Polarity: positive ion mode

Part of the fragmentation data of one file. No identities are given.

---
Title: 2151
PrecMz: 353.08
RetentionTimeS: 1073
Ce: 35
mz: [224.80, 225.79, 226.90, 242.82, 244.81, 278.87, 289.08, 296.99, 314.84, 334.96]
i: [1.000, 0.183, 0.427, 0.296, 0.305, 0.149, 0.636, 0.828, 0.178, 0.250]

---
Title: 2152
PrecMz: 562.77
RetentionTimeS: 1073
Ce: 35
mz: [413.23, 435.13, 449.07, 480.42, 489.66, 498.69, 544.53, 545.19, 553.88]
i: [0.014, 0.022, 0.015, 0.015, 0.033, 0.023, 0.041, 0.146, 1.000]

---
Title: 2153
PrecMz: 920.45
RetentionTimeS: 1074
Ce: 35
mz: [623.10, 770.00, 770.88, 791.67, 792.47, 795.83, 846.64, 857.89, 902.97, 910.27]
i: [0.373, 0.440, 0.352, 0.428, 0.719, 0.360, 0.471, 0.391, 1.000, 0.753]

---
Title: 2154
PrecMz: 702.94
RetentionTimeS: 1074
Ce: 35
mz: [307.06, 435.02, 553.11, 558.07, 575.00, 628.93, 638.55, 684.53, 685.31, 693.17]
i: [0.545, 0.425, 0.188, 0.143, 1.000, 0.178, 0.175, 0.144, 0.131, 0.117]

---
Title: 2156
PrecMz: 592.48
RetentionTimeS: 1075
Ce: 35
mz: [234.19, 321.34, 355.22, 408.31, 410.23, 428.32, 446.29, 574.36, 583.24, 583.99]
i: [0.138, 0.236, 0.203, 0.575, 0.140, 0.234, 0.118, 1.000, 0.322, 0.168]

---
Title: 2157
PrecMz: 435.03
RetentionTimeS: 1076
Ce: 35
mz: [306.99, 360.96, 378.92]
i: [1.000, 0.023, 0.020]

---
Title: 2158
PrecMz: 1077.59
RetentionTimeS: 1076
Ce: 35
mz: [843.11, 916.30, 927.12, 949.30, 950.26, 988.44, 989.06, 1003.58, 1059.21, 1061.40]
i: [0.234, 0.208, 0.549, 0.898, 0.379, 0.314, 0.218, 0.217, 1.000, 0.244]

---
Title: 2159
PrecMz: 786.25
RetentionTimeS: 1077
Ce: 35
mz: [600.76, 635.84, 657.87, 659.06, 711.55, 722.76, 766.14, 767.39, 768.29, 769.29]
i: [0.269, 0.585, 1.000, 0.567, 0.237, 0.238, 0.242, 0.536, 0.373, 0.253]

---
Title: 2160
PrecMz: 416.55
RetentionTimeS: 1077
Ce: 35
mz: [158.06, 175.04, 237.17, 242.12, 250.00, 254.20, 345.02, 363.33, 398.34, 399.25]
i: [0.052, 1.000, 0.053, 0.063, 0.047, 0.253, 0.063, 0.084, 0.149, 0.272]

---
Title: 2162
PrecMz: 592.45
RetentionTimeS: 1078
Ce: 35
mz: [321.31, 408.29, 464.17, 464.93, 482.52, 521.36, 574.34, 575.29, 583.28, 583.95]
i: [0.203, 0.352, 0.177, 0.263, 0.124, 0.131, 0.655, 0.174, 1.000, 0.284]

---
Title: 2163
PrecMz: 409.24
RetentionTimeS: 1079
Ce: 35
mz: [207.97, 294.19, 335.09, 344.96, 345.96, 351.74, 352.84, 391.27, 392.35, 399.89]
i: [0.084, 1.000, 0.089, 0.098, 0.154, 0.826, 0.093, 0.157, 0.141, 0.103]

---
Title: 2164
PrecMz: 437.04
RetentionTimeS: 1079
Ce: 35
mz: [294.20, 307.05, 308.94, 344.94, 362.78, 408.59, 419.13]
i: [0.011, 0.016, 0.209, 1.000, 0.033, 0.031, 0.012]

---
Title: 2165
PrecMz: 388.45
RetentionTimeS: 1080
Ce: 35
mz: [258.04, 259.94, 260.84, 277.72, 307.00, 314.98, 325.01, 328.94, 360.79, 370.33]
i: [0.409, 0.322, 0.436, 0.523, 0.258, 1.000, 0.484, 0.862, 0.254, 0.544]

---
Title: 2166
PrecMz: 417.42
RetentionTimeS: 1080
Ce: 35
mz: [175.02, 204.85, 214.94, 231.90, 249.72, 289.04, 342.97, 345.01, 353.95, 399.19]
i: [1.000, 0.610, 0.383, 0.535, 0.417, 0.391, 0.429, 0.411, 0.571, 0.496]

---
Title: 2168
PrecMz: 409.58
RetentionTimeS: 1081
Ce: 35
mz: [282.09, 294.20, 295.23, 299.62, 335.08, 345.16, 346.15, 351.63, 390.95, 392.03]
i: [0.194, 0.475, 0.350, 0.190, 0.256, 0.215, 0.385, 1.000, 0.189, 0.269]

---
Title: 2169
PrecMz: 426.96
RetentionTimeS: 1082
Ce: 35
mz: [214.93, 232.63, 240.86, 298.98, 306.91, 344.99, 352.89, 382.34, 408.19, 409.09]
i: [1.000, 0.319, 0.292, 0.265, 0.294, 0.769, 0.111, 0.145, 0.112, 0.161]

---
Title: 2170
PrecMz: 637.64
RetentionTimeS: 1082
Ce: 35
mz: [453.03, 470.08, 508.91, 509.98, 563.07, 572.99, 574.01, 619.22, 620.11, 628.55]
i: [0.780, 0.633, 0.531, 1.000, 0.360, 0.372, 0.437, 0.824, 0.762, 0.596]

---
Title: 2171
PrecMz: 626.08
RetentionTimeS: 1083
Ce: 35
mz: [476.07, 498.10, 551.89, 553.65, 562.28, 606.65, 607.65, 608.51, 609.47, 617.48]
i: [0.217, 0.582, 0.249, 0.873, 0.580, 0.194, 0.537, 1.000, 0.474, 0.958]

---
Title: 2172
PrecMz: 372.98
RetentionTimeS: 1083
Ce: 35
mz: [187.97, 242.84, 244.99, 260.55, 300.01, 313.26, 316.88, 355.09, 363.53, 372.82]
i: [0.037, 1.000, 0.031, 0.288, 0.018, 0.020, 0.029, 0.052, 0.023, 0.249]

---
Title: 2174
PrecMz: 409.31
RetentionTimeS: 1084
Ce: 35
mz: [207.82, 280.93, 294.28, 344.89, 345.90, 351.98, 369.76, 391.15, 392.18, 400.47]
i: [0.144, 0.152, 0.808, 0.211, 0.215, 1.000, 0.131, 0.201, 0.367, 0.222]

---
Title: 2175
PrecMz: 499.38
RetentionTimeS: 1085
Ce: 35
mz: [313.82, 348.92, 370.96, 388.57, 424.87, 435.78, 480.86, 481.52, 490.18, 491.03]
i: [0.051, 0.054, 0.101, 0.058, 0.058, 0.062, 0.040, 0.033, 1.000, 0.126]

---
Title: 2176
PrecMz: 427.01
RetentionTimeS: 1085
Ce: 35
mz: [214.84, 232.64, 296.83, 298.31, 298.96, 307.08, 345.03, 382.24, 408.21, 409.23]
i: [1.000, 0.288, 0.130, 0.118, 0.277, 0.298, 0.772, 0.129, 0.167, 0.218]

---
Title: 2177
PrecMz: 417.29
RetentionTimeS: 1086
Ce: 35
mz: [175.06, 204.98, 214.88, 249.84, 254.13, 345.14, 353.71, 363.30, 398.66, 399.36]
i: [1.000, 0.069, 0.059, 0.097, 0.228, 0.064, 0.135, 0.097, 0.180, 0.184]

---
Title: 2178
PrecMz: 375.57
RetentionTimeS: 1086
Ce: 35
mz: [223.95, 239.91, 241.78, 249.06, 269.97, 307.04, 311.00, 328.89, 330.03, 346.84]
i: [0.261, 0.101, 0.126, 0.151, 0.172, 1.000, 0.834, 0.112, 0.158, 0.082]

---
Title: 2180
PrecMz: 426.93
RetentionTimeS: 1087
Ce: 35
mz: [214.82, 232.59, 240.85, 298.03, 299.02, 307.03, 345.11, 382.21, 408.18, 409.05]
i: [1.000, 0.324, 0.793, 0.210, 0.277, 0.364, 0.728, 0.135, 0.164, 0.201]

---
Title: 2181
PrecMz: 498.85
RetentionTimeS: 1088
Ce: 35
mz: [349.08, 370.08, 371.07, 388.64, 424.96, 435.95, 480.37, 481.17, 489.75, 490.51]
i: [0.030, 0.020, 0.086, 0.046, 0.037, 0.034, 0.038, 0.033, 1.000, 0.266]

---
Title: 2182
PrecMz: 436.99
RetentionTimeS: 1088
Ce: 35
mz: [294.26, 307.15, 309.04, 345.01, 362.34, 362.97, 391.05, 408.75, 419.27]
i: [0.012, 0.015, 0.210, 1.000, 0.018, 0.029, 0.012, 0.027, 0.011]

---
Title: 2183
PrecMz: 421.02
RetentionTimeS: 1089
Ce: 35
mz: [307.05, 330.96, 347.14, 349.08, 376.05, 376.90, 402.37, 403.13, 411.23, 412.11]
i: [1.000, 0.609, 0.507, 0.480, 0.479, 0.733, 0.689, 0.561, 0.929, 0.742]

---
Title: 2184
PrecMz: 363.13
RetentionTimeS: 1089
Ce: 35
mz: [232.89, 242.87, 258.17, 289.06, 303.85, 307.01, 343.05, 345.15, 345.97, 362.90]
i: [0.188, 1.000, 0.437, 0.563, 0.184, 0.402, 0.203, 0.282, 0.214, 0.799]

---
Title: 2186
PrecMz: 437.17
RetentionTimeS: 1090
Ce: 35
mz: [207.88, 294.33, 307.07, 309.12, 345.07, 362.90, 408.77]
i: [0.010, 0.014, 0.016, 0.233, 1.000, 0.030, 0.020]
